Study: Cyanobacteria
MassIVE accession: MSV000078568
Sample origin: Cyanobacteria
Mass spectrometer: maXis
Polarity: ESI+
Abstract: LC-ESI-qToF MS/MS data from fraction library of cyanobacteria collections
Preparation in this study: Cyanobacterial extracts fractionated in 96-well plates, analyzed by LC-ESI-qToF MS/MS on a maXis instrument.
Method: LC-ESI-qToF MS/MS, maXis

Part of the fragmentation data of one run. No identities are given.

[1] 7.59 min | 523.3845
mz,intensity
140.1192,35
154.8648,48
173.0983,40
184.0825,39
197.0291,37
206.1307,60
224.0665,44
246.1704,41
251.1868,35
267.1696,69
273.1789,999
274.1825,254
275.1842,63
283.9477,36
297.1797,810
297.2614,40
298.1834,112
299.1888,45
301.1396,35
374.2246,39
425.2010,36
437.2224,36
447.2360,39
449.2680,35
450.2426,53
459.1793,38
460.1790,48
479.2906,62
479.3647,67
481.2420,36
481.3589,42
499.3939,39
503.2446,40
517.4006,45
521.2634,113
521.3491,36

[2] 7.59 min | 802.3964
mz,intensity
138.0360,131
151.0610,133
163.1121,100
170.0640,166
192.0775,112
195.1109,200
220.1061,122
244.0869,100
246.1322,936
247.1370,141
248.1451,116
261.1355,111
263.1586,162
264.1407,168
273.1757,116
278.1034,999
279.1039,338
280.0955,102
295.1350,124
310.0808,171
317.1708,199
320.2219,100
372.2129,100
383.2220,97
385.2270,588
386.2319,251
413.1846,125
417.1980,346
418.2194,100
419.2071,175
449.1830,103
450.1823,156
451.1895,169
495.3686,133
798.5610,128
799.4341,136

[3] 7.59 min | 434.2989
mz,intensity
46.0481,232
110.0662,201
142.9360,306
144.1004,325
145.0986,209
154.0302,190
193.1236,186
225.0742,217
264.1382,399
276.1012,302
277.2892,198
278.1029,504
280.0923,194
285.1711,240
288.2380,198
294.0916,263
295.1250,259
296.1032,198
303.1938,294
303.2180,217
305.2591,186
315.2202,213
321.2712,198
365.1409,190
365.1858,201
369.3185,190
374.2656,561
387.1029,190
387.2281,217
387.3064,194
397.2277,198
399.1931,213
415.3412,263
417.2113,240
419.2555,221
432.2733,999

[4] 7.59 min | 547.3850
mz,intensity
113.9656,68
115.9792,86
135.1203,61
148.0854,70
176.0792,71
181.0879,63
203.1081,82
242.0334,63
253.1993,68
256.0786,63
271.0634,67
273.1785,63
282.1266,121
292.2440,74
297.1798,456
298.1817,180
299.1345,65
303.2111,98
304.1888,63
313.1045,63
315.1938,65
317.1775,412
318.1736,75
320.2379,63
323.1968,999
324.2043,162
335.1880,245
336.1913,86
349.2294,63
353.2018,65
363.1016,71
434.6886,72
439.3257,63
514.3126,63
519.2738,70
539.3801,74

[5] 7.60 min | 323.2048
mz,intensity
97.0647,313
111.0411,343
121.0953,320
132.0967,458
135.1414,366
138.1366,351
152.0507,320
153.0434,435
165.1564,267
184.9016,305
185.9229,374
218.1359,465
223.1180,320
233.2265,381
253.0675,389
257.1020,267
265.1354,320
269.2328,442
269.9481,366
275.1967,366
287.2801,267
291.2048,488
301.1298,336
301.1574,274
303.0211,359
317.1806,305
321.1566,343
321.2379,999
321.2740,709

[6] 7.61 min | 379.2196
mz,intensity
95.0852,62
109.0959,58
118.0778,58
121.0630,92
131.0897,58
137.8585,57
147.1236,69
151.0661,62
184.1314,67
192.9957,68
194.1233,90
223.1316,63
235.1309,273
237.1592,63
245.1917,56
248.0535,56
251.1337,57
264.8666,63
267.1624,111
273.1445,93
274.1087,57
280.1427,61
296.9994,56
297.1693,62
301.2182,68
307.1861,135
309.1363,67
309.2030,999
310.2111,93
341.2045,81
358.2262,67
363.3011,109
365.3271,67
377.2111,124
377.2708,93
377.2868,72

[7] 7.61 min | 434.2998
mz,intensity
119.0808,355
121.0953,340
125.0257,355
125.0946,392
135.0905,363
138.0431,422
144.1012,806
148.1195,333
153.0606,340
154.0393,400
160.1078,340
164.0538,333
179.0752,385
191.1814,348
193.1615,407
206.0925,326
239.1948,474
248.1663,407
278.1031,488
305.2417,903
309.1118,333
320.1744,488
326.1720,340
333.1142,340
373.3148,348
374.2623,563
375.2600,503
393.9166,363
399.1935,392
413.4046,570
415.3255,525
417.2000,622
424.6851,436
431.1667,377
431.6915,459
432.2665,999

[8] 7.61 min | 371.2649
mz,intensity
128.8991,619
139.0641,619
141.9565,840
146.9861,619
147.0127,698
149.1333,730
152.9622,761
157.0015,698
162.9640,999
163.1479,666
174.9594,793
175.9687,682
187.0258,634
192.9929,650
193.1200,745
211.1338,730
211.1584,634
250.1321,682
260.1157,634
261.0856,666
275.2066,730
285.1787,666
305.1929,634
307.1408,698
309.1468,840
309.2133,714
313.1825,825
328.1583,650
332.1709,761
336.9486,730
337.1933,634
346.1610,698
353.8814,793
357.2840,840
357.8144,666
369.3918,650

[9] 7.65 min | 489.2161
mz,intensity
149.0239,318
153.1171,318
159.0898,348
185.0773,348
199.1461,296
209.0877,437
211.0600,318
255.1088,296
263.1177,340
271.1980,326
277.1901,340
278.1017,422
293.3643,326
340.1402,444
346.0768,303
366.2590,318
385.1926,533
395.2322,407
403.3137,333
420.8111,407
422.1385,303
425.2999,326
426.2112,392
429.2106,333
436.2625,503
446.3174,326
463.2102,370
469.2714,311
477.2520,340
484.1698,407
486.1548,392
486.3873,377
487.1003,303
487.1414,311
487.2893,999
487.3247,518

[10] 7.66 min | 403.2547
mz,intensity
133.1000,776
138.0313,701
142.9999,761
147.1211,999
160.1228,656
179.0831,582
183.1069,925
229.1097,701
233.1079,552
233.1291,850
239.2684,626
248.1442,746
256.2126,596
265.1968,596
267.1659,552
271.1750,612
273.1804,641
276.1941,626
277.1967,641
301.1710,761
322.1600,701
325.2203,596
325.2777,612
327.2613,582
333.1829,612
343.1629,686
364.2705,567
365.2242,582
371.2445,671
383.3119,596
383.3625,612
385.1955,626
387.2438,656
394.1967,626
401.2217,596
401.2652,940

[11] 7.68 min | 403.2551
mz,intensity
44.9157,612
113.0563,351
128.9509,360
133.0947,378
155.0333,441
157.0936,423
160.9949,576
162.1354,369
163.0740,378
175.1487,450
182.0772,369
210.0351,387
218.1248,459
222.0907,387
227.0335,423
233.1412,414
238.0820,423
248.1468,414
259.2370,333
261.1592,414
263.1588,441
265.9683,414
276.1891,999
283.2581,387
284.2664,387
285.1802,441
287.1414,333
297.2204,360
321.2321,333
328.2840,342
342.2825,360
366.1979,360
366.2398,459
374.2479,405
400.3226,405
401.2753,396

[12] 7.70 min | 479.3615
mz,intensity
130.1533,357
142.1352,512
145.1202,422
165.0948,357
183.0798,390
192.0844,357
192.9456,357
197.1186,357
207.0980,357
218.1062,422
260.0672,447
261.1913,430
266.1824,357
279.2040,349
280.1190,366
285.1774,406
298.1024,349
298.1952,349
300.2048,349
366.1864,455
370.7115,374
377.1939,487
401.2306,349
406.6604,357
409.1470,374
425.1765,430
434.2072,406
435.1865,536
436.1624,366
439.3244,999
440.3122,374
464.2466,382
465.3145,382
473.1661,414
474.7775,406
476.8127,406

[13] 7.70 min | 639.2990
mz,intensity
185.1190,101
249.1133,103
275.1996,109
278.1069,148
302.1071,99
337.1160,114
342.2639,157
358.2042,97
360.2603,103
383.7051,107
416.2362,142
420.2274,127
435.0786,105
451.2141,101
478.1986,208
479.2018,122
480.2072,163
491.2184,139
492.2216,103
505.2326,146
523.1973,103
529.2953,101
535.2268,195
551.2236,139
577.2842,176
579.2604,999
580.2647,313
581.2563,146
584.2626,99
591.3113,107
597.3038,99
611.2674,129
612.2377,238
635.4240,124
637.2903,176
637.3480,142

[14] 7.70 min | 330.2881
mz,intensity
53.0834,145
105.0692,999
106.0694,240
109.0999,128
122.0945,273
130.0693,164
134.0126,131
135.1157,125
135.1435,164
145.0986,135
146.0972,138
148.0684,141
149.0578,168
161.1261,158
170.1144,191
175.0170,141
186.1315,187
190.1229,302
191.1123,164
191.1371,125
199.1488,168
215.1459,122
226.2158,131
230.1405,128
253.1075,210
255.1722,115
272.1782,115
282.1303,131
285.2230,279
291.1874,118
295.2378,118

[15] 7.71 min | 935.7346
mz,intensity
135.0417,54
199.1011,54
229.1637,53
234.1294,47
264.9277,63
307.0965,53
308.1223,54
317.9459,57
321.1215,47
329.9658,73
337.1306,51
355.0945,53
362.7947,48
370.0033,56
440.2227,48
443.3882,52
453.1432,66
475.3226,97
476.3270,53
479.3488,999
479.4707,50
480.3512,432
481.3695,254
482.7827,48
483.3293,51
483.3687,57
497.3599,144
549.2384,50
562.3093,52
565.2380,61
660.2805,53
709.3666,53
711.3178,56
785.3864,59
922.3722,56
935.7253,298

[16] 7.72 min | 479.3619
mz,intensity
138.0355,482
142.0803,494
150.0257,682
150.1256,999
171.1197,588
177.1152,458
189.1177,458
193.0364,658
207.9351,529
208.1073,553
215.1513,458
228.1013,517
229.1602,529
248.1462,482
251.2052,470
251.9878,482
260.0826,506
265.1021,447
265.1701,588
278.1042,729
295.1483,447
312.0979,623
319.1275,541
320.8571,553
334.2104,529
407.1852,494
414.2812,541
415.2820,482
436.3692,447
438.1622,458
439.2983,470
440.3136,564
468.7056,482
476.3730,494
476.7184,599
477.3654,470

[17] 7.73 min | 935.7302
mz,intensity
141.0483,96
158.1197,76
163.1091,87
189.1314,74
213.1280,101
226.9520,135
246.0919,83
256.1100,71
332.1723,73
345.1141,87
346.2719,71
347.1980,71
355.0150,71
373.0510,99
415.2698,90
423.2129,81
424.1261,99
429.2835,74
437.8291,73
455.1899,73
479.1996,74
479.3478,999
480.1320,69
480.3466,271
481.3586,122
482.3971,83
497.3693,108
497.9313,69
498.3571,113
499.2017,81
565.2368,80
565.2746,73
601.6181,83
602.1989,74
631.5870,73
633.3732,73

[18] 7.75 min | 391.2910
mz,intensity
131.0482,42
132.9919,64
133.0975,42
149.0209,42
149.0881,45
150.0986,41
155.1595,41
164.0610,45
167.0369,77
172.1207,45
178.0919,63
203.1169,51
206.1234,45
229.1645,51
243.0743,45
248.1759,80
261.1542,93
265.1866,43
267.1275,46
268.2048,45
271.8171,51
276.1992,66
277.1730,67
285.1836,48
289.1778,224
305.1660,44
317.2120,45
318.1549,42
325.1588,56
329.1638,46
330.2511,45
368.2715,51
373.2744,62
385.2456,47
389.2148,43
389.2643,999

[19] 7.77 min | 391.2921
mz,intensity
122.0692,117
135.0813,87
145.0869,83
147.1219,129
149.0230,154
149.0945,255
166.0627,81
172.1264,81
177.1288,121
178.1235,97
196.1342,81
196.1843,93
207.1020,81
216.1484,117
222.1296,93
225.1672,107
226.9409,117
238.2205,81
257.1053,107
263.1649,117
277.2202,81
278.0821,85
291.9352,87
293.2215,101
303.1933,164
311.2667,81
313.2213,81
314.2185,89
323.1924,95
335.1762,113
335.8430,97
341.1797,95
370.1914,95
373.2814,136
389.2212,170
389.2666,999

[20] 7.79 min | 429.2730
mz,intensity
109.0980,512
138.0454,522
142.1236,522
143.0048,451
143.0810,442
147.1084,495
161.0978,468
171.0059,460
171.1138,787
175.1516,460
189.0152,486
189.1403,654
197.1344,512
201.1361,451
229.1972,451
234.1328,557
236.1034,504
258.1015,460
265.0836,451
265.1161,451
277.1330,451
289.2139,716
293.2011,460
301.1376,539
301.1762,574
309.2483,460
361.3152,592
365.1637,477
371.2793,504
375.2755,468
385.3028,566
413.3009,999
420.1873,451
427.2486,628
427.6823,884
427.7092,893

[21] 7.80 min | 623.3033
mz,intensity
162.1280,71
175.1437,72
195.0796,90
235.1296,84
259.0932,66
262.1668,70
263.1373,71
269.2198,86
280.1194,68
312.2024,66
325.1417,64
328.0899,64
358.1946,86
371.2050,90
389.2084,66
397.1967,70
453.2395,68
473.2424,75
487.2361,71
491.2454,94
515.2511,86
517.2654,75
518.2522,64
533.2541,90
544.2388,67
561.1542,71
561.2488,999
562.2529,425
563.2524,213
564.2519,108
565.2485,67
574.2423,88
585.7842,76
620.3698,82
621.2585,68
621.3381,84

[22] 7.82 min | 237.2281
mz,intensity
68.9455,91
69.0728,116
95.0876,178
96.0870,122
97.0645,141
101.0941,85
105.0711,72
107.0827,190
108.0881,81
109.1027,188
111.0807,165
111.1163,108
114.1099,93
119.0719,83
121.1028,265
122.0711,74
123.1176,112
125.0966,89
129.1270,87
135.1158,217
137.1289,120
137.1466,91
143.1377,72
149.1317,465
150.1331,70
153.1272,176
153.1587,70
163.1469,163
167.1489,83
177.1635,269
179.1706,87
181.1560,101
219.2095,999
220.2119,79
235.0951,72
235.1744,75

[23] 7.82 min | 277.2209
mz,intensity
147.1160,725
149.0431,596
150.0283,660
163.1500,580
185.1420,692
197.9992,612
205.2105,870
209.1334,612
236.0596,821
254.0545,644
271.3122,709
275.1076,757
275.1309,467
275.1597,999
275.2144,789

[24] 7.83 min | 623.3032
mz,intensity
184.0986,34
215.0845,33
267.0755,33
294.1515,32
299.1945,96
311.1902,49
347.2582,55
364.2205,32
371.1614,42
410.1094,32
473.1946,39
473.2444,66
487.2328,58
488.2355,36
491.2487,42
492.2421,36
515.2406,53
517.2577,112
518.2620,117
520.2894,40
529.2554,39
532.2083,50
533.2513,92
534.2536,101
535.2407,52
552.2726,37
561.2480,999
562.2520,411
563.2567,127
564.2635,81
571.2746,34
573.2565,66
592.1364,34
599.2899,41
621.2957,45
621.3917,72

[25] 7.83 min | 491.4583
mz,intensity
95.0842,186
105.0731,108
109.1060,124
113.0985,105
123.1143,99
136.1141,88
136.1397,87
139.0802,123
148.1046,92
163.1449,88
169.0857,87
228.1227,97
235.1287,90
237.2174,197
238.2246,139
239.1327,90
266.1328,97
268.1201,97
297.2063,103
303.3217,97
307.2635,94
325.1444,92
347.2170,88
365.3404,90
449.3141,88
453.2989,224
455.4106,105
456.4456,94
470.4780,94
473.4356,999
474.4407,456
475.4427,117
488.2451,168
488.2823,99
489.2568,274
489.2962,137

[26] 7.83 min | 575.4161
mz,intensity
136.1118,22
138.0311,31
145.1033,22
145.1296,23
173.1314,22
180.1012,20
181.0824,22
188.1070,21
201.1610,20
223.1115,30
231.1524,22
241.1952,22
281.0940,23
295.2061,66
296.2076,24
297.2132,59
299.1957,999
300.1984,156
301.1359,20
301.1997,26
307.1711,23
313.2227,32
319.2289,22
323.2022,60
324.2016,23
326.1424,21
356.1822,25
377.2051,24
473.3022,22
531.4240,36
532.4194,25
558.3672,24
560.3292,23
571.4315,23
572.3735,26
573.2953,88

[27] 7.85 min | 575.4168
mz,intensity
92.8904,18
101.0401,19
120.0654,19
145.0674,22
161.0957,22
165.0895,21
165.1381,20
175.1105,23
176.0818,19
191.1396,19
205.1233,32
238.2277,19
248.1657,18
275.2125,22
277.2061,26
279.1938,18
281.0931,32
291.1905,24
295.2134,21
296.2135,18
299.1943,999
300.1953,178
301.2031,22
301.2464,22
310.1578,22
323.1939,28
337.1559,42
450.2170,18
471.1212,18
484.3310,19
527.6987,22
531.4240,28
532.4234,33
573.2940,74
573.3787,28
573.4141,29

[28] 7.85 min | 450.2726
mz,intensity
124.0751,539
129.0818,529
131.0899,441
133.0965,529
138.0365,441
159.0882,451
177.0387,470
186.1476,441
195.1069,480
202.0859,460
203.1920,509
206.0749,470
218.1178,441
235.1197,441
248.1332,480
258.0976,441
295.1452,451
297.1652,500
303.2347,470
310.1368,441
324.1179,529
341.1310,441
373.7665,558
380.1784,470
413.2604,627
418.2257,695
418.2575,735
419.2081,470
419.2415,529
419.2814,519
422.2155,470
426.7140,470
447.2923,725
448.2836,999
448.3346,558
448.4030,617

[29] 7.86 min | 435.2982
mz,intensity
117.9750,848
121.0249,544
133.1044,557
140.1003,544
140.8879,848
151.0394,632
161.9579,670
167.0894,734
195.1152,709
206.1120,582
208.1047,999
211.0770,607
222.1142,645
245.0198,607
247.1201,544
247.1451,557
252.1366,557
252.1966,569
253.1485,658
256.1581,582
277.1897,557
280.0954,544
286.1744,658
299.1914,734
331.0361,557
363.2151,620
367.2147,595
371.2466,569
373.3435,557
376.7030,569
379.2945,569
406.2429,810
421.2104,632
425.1967,709
433.2920,658
433.3481,974

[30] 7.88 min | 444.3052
mz,intensity
97.1059,215
113.0458,196
122.1021,253
137.9977,185
138.0379,181
139.1109,222
154.0738,188
171.0370,222
197.1300,207
210.1026,188
214.1202,230
221.1432,204
232.0768,192
232.1006,177
235.1078,207
238.1303,294
239.1239,241
263.0952,207
275.1602,185
275.1974,181
286.1481,188
293.1784,294
294.1418,286
298.0993,181
301.2194,215
311.1833,234
312.1996,185
313.2281,185
314.1795,188
330.2626,200
375.2996,200
407.3207,188
415.3239,188
441.2331,245
441.2935,320
442.2339,999

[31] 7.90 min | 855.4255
mz,intensity
140.1075,32
152.0505,29
162.1252,37
221.1253,31
234.1325,29
246.1310,64
248.1426,31
267.1311,30
276.0849,34
278.1017,74
293.1905,35
299.1964,55
300.2082,62
315.1145,31
343.1956,50
352.2102,34
385.2361,62
427.2626,38
434.3014,32
437.2079,37
440.2316,999
441.2338,312
442.2249,215
443.2275,46
455.3370,38
457.2069,34
491.3520,31
494.2593,37
525.5629,33
526.2316,34
562.3643,41
586.3148,37
598.7393,33
699.4996,36
772.3284,30
852.6050,34

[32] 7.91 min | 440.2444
mz,intensity
105.0021,486
165.0186,414
184.0987,999
193.1037,945
213.1610,468
215.1261,621
220.1140,432
237.1319,495
248.1484,423
253.1945,450
258.0698,477
291.1543,459
293.1095,450
293.1693,423
310.1695,549
313.1781,954
314.1782,918
321.0013,432
323.1470,441
329.2083,648
363.2354,450
367.2036,684
367.2694,450
371.2553,765
371.2828,459
373.1594,468
373.2129,504
373.2719,585
381.2886,432
384.1974,468
427.1920,531
434.1716,504
435.1878,459
437.2235,648
437.2481,882
438.2436,486

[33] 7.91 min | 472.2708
mz,intensity
125.0325,488
137.1355,287
139.0338,287
161.1342,253
170.1201,270
176.1151,281
177.1108,299
206.0214,270
207.1046,270
218.0921,310
238.1010,293
240.1468,304
247.1407,258
248.0977,247
271.1396,270
280.1797,322
293.1674,287
322.2393,253
346.6995,299
348.6730,270
353.1637,293
367.2047,264
371.1609,287
395.2291,379
407.3117,299
413.1600,327
421.3264,253
435.2953,368
436.2871,379
461.2052,287
469.2861,781
469.7589,999
470.2501,414
470.3053,316
470.3365,339
470.7508,465

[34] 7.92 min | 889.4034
mz,intensity
243.2117,102
248.1438,179
264.1422,125
278.0948,106
280.0865,116
293.1810,112
305.0856,98
310.1344,108
322.1500,104
417.1912,133
419.2374,133
421.1589,98
433.1815,108
435.2086,112
440.2301,106
442.2234,191
450.2614,267
454.1742,102
469.1560,112
469.2807,106
472.2583,999
473.2565,302
474.2523,345
475.3153,123
790.3265,144
792.4069,125
825.3987,125
843.3799,499
844.3832,146
844.3985,181
845.3602,162
861.3833,191
862.3699,102
869.3641,121
886.4849,125
887.3703,780

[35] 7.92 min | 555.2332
mz,intensity
138.0400,385
147.1069,97
151.0590,81
164.0540,107
167.0664,88
178.0674,184
180.0832,87
204.0818,132
206.0977,123
213.1610,85
218.1011,90
246.1293,390
247.1369,253
248.1480,624
249.1497,129
250.1446,105
261.1304,120
263.1558,163
276.0866,90
280.1211,148
299.1958,854
300.1971,225
302.1045,97
358.1423,94
449.1671,84
450.1758,104
479.3483,90
483.1584,999
484.1628,292
485.1492,184
486.1642,110
509.1766,404
510.1756,100
511.1828,207
552.2654,100
552.3365,84

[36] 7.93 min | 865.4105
mz,intensity
123.1201,88
125.0325,114
128.0177,86
139.0150,101
146.1049,99
219.7789,86
248.1480,149
262.1156,92
276.0780,96
297.1560,88
307.0904,129
310.0818,96
332.0951,97
406.3006,109
411.1834,101
417.1903,96
424.1487,112
429.2527,88
432.1676,114
434.2421,97
438.2810,94
443.2074,116
450.2613,999
451.2684,438
451.3356,86
460.2530,96
465.2258,86
469.1560,103
472.2851,96
474.2520,136
487.2663,88
492.6960,121
640.1939,92
664.5014,94
809.6362,114
851.3708,92

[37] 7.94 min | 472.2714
mz,intensity
105.0709,225
138.0380,328
139.0787,213
145.0708,229
146.0640,209
163.1435,205
176.1152,250
180.0837,201
187.0865,184
194.1063,254
198.1097,209
208.1893,188
215.1472,184
226.1333,283
239.0943,180
243.1865,188
245.1896,192
250.0702,192
261.1317,180
273.2245,201
279.1491,213
301.2542,213
319.1158,205
348.6710,188
367.1990,192
387.2461,192
402.6647,192
436.2904,188
454.3281,188
463.2039,184
469.2781,201
469.7562,926
470.2423,205
470.2701,381
470.3274,303
470.7485,999

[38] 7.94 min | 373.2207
mz,intensity
117.0278,49
138.0413,84
159.1157,52
165.1469,60
168.1852,47
173.0994,59
185.0945,60
195.1471,63
197.1532,54
265.1301,51
267.2138,57
293.2470,64
294.2490,62
296.0057,60
299.2353,55
308.1590,76
311.1878,70
311.2382,49
330.2605,67
331.1469,48
332.1721,59
334.2348,71
367.2057,49
371.2181,95
371.2573,285
373.2153,999

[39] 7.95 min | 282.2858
mz,intensity
97.0651,156
107.0859,172
109.1060,109
122.1041,179
123.1157,168
125.0908,96
127.0564,92
128.1064,179
133.1052,96
135.1199,291
137.1312,221
142.1203,196
149.1321,248
150.1439,92
153.1239,150
156.1397,143
157.1508,123
163.1487,192
170.1618,176
177.1607,123
181.1559,94
184.1729,288
191.1746,172
195.1759,105
198.1858,127
205.2130,94
209.1894,94
210.2208,98
212.2014,130
226.2182,150
240.2708,154
247.2427,626
247.2793,94
248.2484,436
265.2525,999
266.2567,212

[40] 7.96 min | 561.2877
mz,intensity
107.0938,16
138.0393,24
138.9703,19
143.0858,18
147.1179,22
160.1204,22
163.1090,19
163.1487,19
165.0593,18
171.1162,18
174.1403,17
175.1516,17
180.0830,17
185.1181,17
187.1518,21
189.1606,29
190.1678,17
191.1319,18
209.1023,19
251.0896,17
264.2131,18
282.2780,29
286.2526,18
293.2693,18
421.3416,23
439.3559,37
461.3343,32
462.3353,27
479.0043,17
479.2886,23
479.3492,999
480.3522,388
481.3561,45
482.3613,19
559.2770,362
559.7792,32
